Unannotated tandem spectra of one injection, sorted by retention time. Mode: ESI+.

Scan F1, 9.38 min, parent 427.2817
- (85.0298, 6)
- (144.1048, 2)
- (150.0241, 3)
- (177.0084, 2)
- (193.1621, 3)
- (202.9855, 2)
- (248.1411, 11)
- (297.1622, 2)
- (325.2055, 3)
- (338.2063, 5)
- (374.2609, 9)
- (374.7542, 4)
- (376.7625, 2)
- (378.2673, 4)
- (395.2513, 3)
- (425.2650, 4)
- (425.3425, 3)
- (427.2786, 100)

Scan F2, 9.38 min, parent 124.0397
- (79.0556, 5)
- (124.0395, 100)

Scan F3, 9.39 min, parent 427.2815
- (84.9644, 4)
- (95.0908, 4)
- (120.0795, 7)
- (143.1426, 4)
- (149.1296, 4)
- (166.0858, 4)
- (204.0301, 4)
- (209.0587, 3)
- (248.1436, 6)
- (248.1717, 3)
- (250.8692, 4)
- (295.1829, 3)
- (337.2038, 9)
- (374.2596, 7)
- (376.2557, 3)
- (388.2881, 3)
- (425.2647, 8)
- (427.2823, 100)

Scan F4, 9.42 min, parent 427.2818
- (85.0291, 7)
- (120.0822, 5)
- (127.1443, 7)
- (134.9944, 7)
- (166.0853, 12)
- (191.9575, 7)
- (242.0953, 6)
- (248.1204, 8)
- (248.1434, 17)
- (258.1953, 5)
- (295.7421, 5)
- (326.2856, 5)
- (337.2138, 9)
- (338.2137, 9)
- (421.8787, 6)
- (424.8123, 7)
- (425.2654, 10)
- (427.2784, 100)

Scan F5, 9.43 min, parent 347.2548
- (95.0868, 5)
- (117.0725, 5)
- (149.0141, 7)
- (175.0978, 6)
- (175.1480, 5)
- (191.0601, 5)
- (208.1391, 6)
- (239.1791, 6)
- (275.2614, 5)
- (304.2304, 7)
- (305.2408, 8)
- (313.9110, 6)
- (327.1801, 5)
- (336.2671, 5)
- (337.7194, 6)
- (345.2418, 8)
- (345.2610, 7)
- (347.2543, 100)

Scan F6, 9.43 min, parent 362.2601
- (91.0567, 15)
- (131.0024, 18)
- (149.0104, 12)
- (152.9864, 5)
- (167.0280, 10)
- (197.1280, 9)
- (206.1249, 10)
- (222.0748, 5)
- (243.1440, 15)
- (269.3063, 6)
- (270.1475, 6)
- (313.2046, 7)
- (331.2134, 13)
- (337.2014, 10)
- (339.7606, 6)
- (360.2554, 8)
- (360.3621, 12)
- (362.2560, 100)

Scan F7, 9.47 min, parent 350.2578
- (112.0288, 22)
- (123.1196, 4)
- (131.0029, 9)
- (149.0114, 7)
- (167.0190, 4)
- (223.0464, 17)
- (231.1436, 25)
- (239.2360, 15)
- (240.2417, 4)
- (295.1934, 5)
- (313.2028, 12)
- (313.2745, 29)
- (314.2737, 10)
- (331.2127, 18)
- (331.2815, 12)
- (332.2137, 4)
- (332.2882, 5)
- (350.2573, 100)

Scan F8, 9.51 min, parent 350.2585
- (95.0855, 3)
- (112.0290, 26)
- (121.0343, 7)
- (131.0032, 9)
- (149.0129, 3)
- (167.0211, 5)
- (223.0477, 21)
- (231.1430, 18)
- (239.2353, 10)
- (240.2359, 5)
- (313.2004, 5)
- (313.2732, 29)
- (314.2744, 6)
- (331.2146, 12)
- (331.2838, 7)
- (332.2116, 3)
- (332.2870, 3)
- (350.2589, 100)

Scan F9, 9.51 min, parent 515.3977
- (81.0733, 2)
- (112.0281, 12)
- (121.0335, 3)
- (131.0028, 3)
- (142.0269, 2)
- (149.0129, 4)
- (223.0490, 9)
- (231.1435, 12)
- (313.2041, 5)
- (331.2149, 6)
- (341.3060, 3)
- (350.2584, 100)
- (350.7610, 34)
- (351.2612, 8)
- (352.2565, 2)
- (387.2440, 4)
- (405.2547, 2)
- (515.3986, 20)

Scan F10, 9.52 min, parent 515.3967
- (112.0291, 13)
- (121.0339, 3)
- (131.0034, 5)
- (142.0265, 4)
- (149.0108, 5)
- (223.0490, 12)
- (231.1417, 19)
- (295.1962, 3)
- (313.2066, 5)
- (331.2153, 11)
- (341.3087, 3)
- (350.2570, 100)
- (350.7599, 36)
- (351.2622, 11)
- (370.7751, 2)
- (387.2419, 6)
- (513.3605, 2)
- (515.4005, 17)

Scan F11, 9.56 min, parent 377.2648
- (93.0738, 3)
- (107.0870, 6)
- (111.0794, 3)
- (114.0251, 5)
- (118.0887, 6)
- (145.1059, 3)
- (167.0245, 3)
- (191.1768, 4)
- (210.1247, 5)
- (213.0818, 3)
- (219.1330, 3)
- (223.0537, 7)
- (248.0268, 3)
- (289.2491, 9)
- (345.2072, 5)
- (345.6894, 3)
- (375.2665, 41)
- (377.2659, 100)

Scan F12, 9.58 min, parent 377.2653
- (87.0446, 5)
- (95.0874, 4)
- (112.0302, 5)
- (205.1931, 3)
- (210.1263, 5)
- (217.0796, 5)
- (240.1268, 5)
- (256.1515, 4)
- (289.2509, 3)
- (311.2804, 5)
- (343.1872, 4)
- (346.2025, 4)
- (351.2902, 4)
- (364.2251, 3)
- (374.3127, 3)
- (375.1932, 4)
- (375.2620, 44)
- (377.2640, 100)

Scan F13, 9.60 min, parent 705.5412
- (135.0111, 31)
- (184.0737, 47)
- (210.1265, 22)
- (231.1470, 19)
- (335.2272, 28)
- (350.2545, 26)
- (373.2389, 21)
- (375.2661, 100)
- (375.7679, 43)
- (376.2751, 28)
- (377.2659, 43)
- (515.3958, 16)
- (540.4051, 62)
- (540.9123, 36)
- (541.4027, 14)
- (685.5062, 25)
- (686.5161, 20)
- (703.5217, 22)

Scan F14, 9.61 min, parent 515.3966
- (112.0292, 3)
- (131.0016, 4)
- (149.0144, 3)
- (223.0494, 6)
- (231.1435, 14)
- (240.1476, 5)
- (295.1930, 3)
- (313.2044, 8)
- (331.2137, 14)
- (332.2202, 4)
- (350.2583, 100)
- (350.7593, 43)
- (351.2590, 9)
- (352.2644, 2)
- (359.2604, 5)
- (387.2422, 8)
- (405.2472, 3)
- (515.3969, 27)

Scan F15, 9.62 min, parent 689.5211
- (135.0105, 14)
- (239.2377, 12)
- (313.2743, 11)
- (353.2657, 54)
- (354.2683, 100)
- (355.2714, 96)
- (356.2750, 36)
- (359.2433, 26)
- (359.7454, 16)
- (360.2501, 19)
- (405.2143, 10)
- (461.2328, 8)
- (524.3831, 37)
- (524.8840, 25)
- (525.3841, 16)
- (525.8909, 9)
- (686.5159, 22)
- (687.5149, 8)

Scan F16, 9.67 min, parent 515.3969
- (112.0290, 3)
- (131.0016, 3)
- (149.0108, 2)
- (223.0497, 8)
- (231.1439, 15)
- (240.1484, 3)
- (313.2062, 8)
- (314.2065, 2)
- (331.2155, 15)
- (332.2168, 4)
- (349.2281, 2)
- (350.2585, 100)
- (350.7598, 37)
- (351.2606, 6)
- (359.2632, 5)
- (387.2408, 6)
- (405.2489, 2)
- (515.3959, 20)

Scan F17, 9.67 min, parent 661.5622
- (113.1338, 7)
- (123.1159, 8)
- (135.9622, 6)
- (137.1340, 6)
- (239.2351, 69)
- (240.2372, 10)
- (241.2470, 8)
- (257.2475, 8)
- (313.2712, 100)
- (314.2794, 26)
- (331.2825, 94)
- (332.2920, 10)
- (334.2465, 12)
- (337.2758, 6)
- (499.3899, 10)
- (499.8158, 6)
- (659.4758, 6)
- (659.5190, 11)

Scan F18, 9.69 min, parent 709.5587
- (350.2527, 1)
- (353.2658, 100)
- (354.2672, 20)
- (355.2731, 3)
- (363.2703, 2)
- (363.7687, 1)
- (375.2664, 3)
- (375.7659, 1)
- (376.2648, 1)
- (377.2640, 4)
- (378.2692, 2)
- (379.2818, 84)
- (380.2422, 1)
- (380.2838, 22)
- (381.2896, 4)
- (540.9014, 3)
- (541.4140, 2)
- (542.4059, 1)

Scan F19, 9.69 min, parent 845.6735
- (112.0300, 3)
- (223.0489, 4)
- (231.1430, 9)
- (295.1935, 3)
- (313.2026, 3)
- (331.2131, 5)
- (350.2574, 100)
- (350.7599, 38)
- (351.2616, 10)
- (352.2566, 2)
- (359.2608, 3)
- (387.2404, 6)
- (515.3964, 91)
- (515.8981, 65)
- (516.3989, 22)
- (516.8965, 6)
- (517.4022, 3)
- (807.9984, 4)

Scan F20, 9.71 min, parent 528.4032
- (112.0290, 6)
- (131.0032, 6)
- (223.0459, 9)
- (231.1417, 23)
- (313.2051, 5)
- (331.2133, 6)
- (339.2216, 7)
- (341.3063, 8)
- (342.3130, 5)
- (350.2571, 29)
- (350.7583, 13)
- (360.2443, 7)
- (361.2513, 5)
- (363.2660, 100)
- (363.7659, 42)
- (364.2687, 13)
- (383.7803, 5)
- (528.4018, 19)

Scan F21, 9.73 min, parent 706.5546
- (231.1420, 3)
- (331.2154, 1)
- (339.2206, 3)
- (350.2581, 3)
- (350.7565, 1)
- (353.2659, 100)
- (354.2690, 18)
- (363.2646, 15)
- (363.7676, 5)
- (373.2465, 1)
- (376.2738, 3)
- (376.7752, 2)
- (379.2812, 84)
- (380.2847, 16)
- (528.4056, 6)
- (528.9079, 4)
- (541.4136, 4)
- (541.9144, 4)

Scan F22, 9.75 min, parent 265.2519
- (97.1036, 7)
- (98.1047, 7)
- (98.9877, 7)
- (109.0939, 9)
- (110.1038, 9)
- (110.9530, 7)
- (112.1212, 8)
- (119.0863, 11)
- (121.0983, 5)
- (123.1161, 7)
- (149.1288, 5)
- (165.1692, 12)
- (201.1690, 11)
- (247.2411, 6)
- (265.2551, 100)

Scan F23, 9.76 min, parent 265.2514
- (95.0832, 7)
- (97.0980, 14)
- (107.0848, 6)
- (109.1060, 9)
- (121.0959, 11)
- (129.9787, 10)
- (163.1443, 9)
- (219.0369, 7)
- (227.1128, 7)
- (238.1606, 5)
- (249.2504, 8)
- (256.1013, 7)
- (265.2511, 100)

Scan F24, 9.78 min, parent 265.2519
- (83.0856, 7)
- (95.0910, 8)
- (97.0929, 8)
- (107.0866, 7)
- (109.0992, 7)
- (111.0786, 7)
- (111.1193, 11)
- (113.0604, 6)
- (120.0824, 7)
- (121.0985, 6)
- (135.1176, 7)
- (149.1309, 8)
- (151.1455, 6)
- (169.1576, 7)
- (211.0916, 6)
- (247.2012, 6)
- (247.2462, 8)
- (265.2532, 100)

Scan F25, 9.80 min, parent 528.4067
- (112.0293, 13)
- (149.0077, 9)
- (223.0480, 12)
- (231.1395, 19)
- (240.1496, 8)
- (331.2148, 14)
- (339.2188, 9)
- (341.3065, 18)
- (350.2580, 27)
- (350.7592, 18)
- (351.2648, 6)
- (363.2664, 100)
- (363.7650, 31)
- (364.2729, 7)
- (365.2613, 7)
- (376.2743, 6)
- (525.3712, 8)
- (528.4077, 40)

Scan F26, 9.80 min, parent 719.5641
- (231.1443, 17)
- (244.1535, 23)
- (339.2227, 22)
- (363.2680, 80)
- (363.7689, 19)
- (364.2682, 15)
- (376.2723, 100)
- (376.7764, 47)
- (377.2799, 14)
- (385.2560, 30)
- (385.7585, 17)
- (386.2545, 18)
- (541.4129, 57)
- (541.9106, 65)
- (542.4148, 19)
- (553.4145, 15)
- (554.4207, 28)
- (554.9254, 20)

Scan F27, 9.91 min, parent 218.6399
- (83.0864, 5)
- (95.0877, 12)
- (98.9765, 8)
- (109.1025, 8)
- (130.9750, 5)
- (130.9984, 13)
- (135.1135, 9)
- (136.1186, 6)
- (149.0123, 54)
- (149.1313, 6)
- (167.0238, 23)
- (177.0911, 5)
- (185.0983, 6)
- (206.9933, 6)
- (207.1317, 100)
- (216.1365, 15)
- (217.0453, 6)
- (217.1005, 10)

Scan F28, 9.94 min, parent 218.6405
- (95.0837, 5)
- (109.1061, 4)
- (112.0315, 4)
- (112.9909, 6)
- (123.1183, 6)
- (125.1362, 4)
- (127.1146, 4)
- (131.0024, 34)
- (149.0114, 23)
- (163.1504, 6)
- (167.0197, 14)
- (174.1851, 4)
- (198.1275, 9)
- (207.1310, 100)
- (208.1371, 4)
- (209.1303, 4)
- (216.1405, 19)
- (217.1087, 14)

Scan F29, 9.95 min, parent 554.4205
- (81.0706, 2)
- (112.0299, 2)
- (131.0010, 3)
- (144.1505, 2)
- (186.1528, 2)
- (223.0486, 2)
- (244.1471, 12)
- (321.2133, 4)
- (339.2193, 16)
- (340.2178, 4)
- (357.2267, 7)
- (376.2731, 100)
- (376.7744, 51)
- (377.2757, 12)
- (377.7771, 2)
- (378.2780, 2)
- (551.3765, 3)
- (554.4179, 23)

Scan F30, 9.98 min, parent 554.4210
- (95.0879, 4)
- (112.0271, 4)
- (167.0257, 4)
- (216.1348, 4)
- (223.0474, 4)
- (244.1515, 15)
- (321.2109, 10)
- (339.2219, 32)
- (340.2250, 6)
- (341.2256, 4)
- (357.2312, 10)
- (358.2307, 4)
- (376.2735, 100)
- (376.7743, 61)
- (377.2805, 15)
- (395.2388, 4)
- (413.2546, 5)
- (554.4207, 27)

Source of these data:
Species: Mus musculus
MS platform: maXis
Preparation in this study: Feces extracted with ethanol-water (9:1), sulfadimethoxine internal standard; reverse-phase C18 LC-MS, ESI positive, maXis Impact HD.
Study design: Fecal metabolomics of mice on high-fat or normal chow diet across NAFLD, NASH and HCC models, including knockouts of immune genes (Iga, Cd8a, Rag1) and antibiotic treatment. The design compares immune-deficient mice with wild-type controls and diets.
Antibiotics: none
Health: SI, NASH, obese
Extract: ethanol-water (9:1)
Material: feces
Time: 11 months
Treatment: high-fat diet
Method: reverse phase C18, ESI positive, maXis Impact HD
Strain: C57Bl/6
Study: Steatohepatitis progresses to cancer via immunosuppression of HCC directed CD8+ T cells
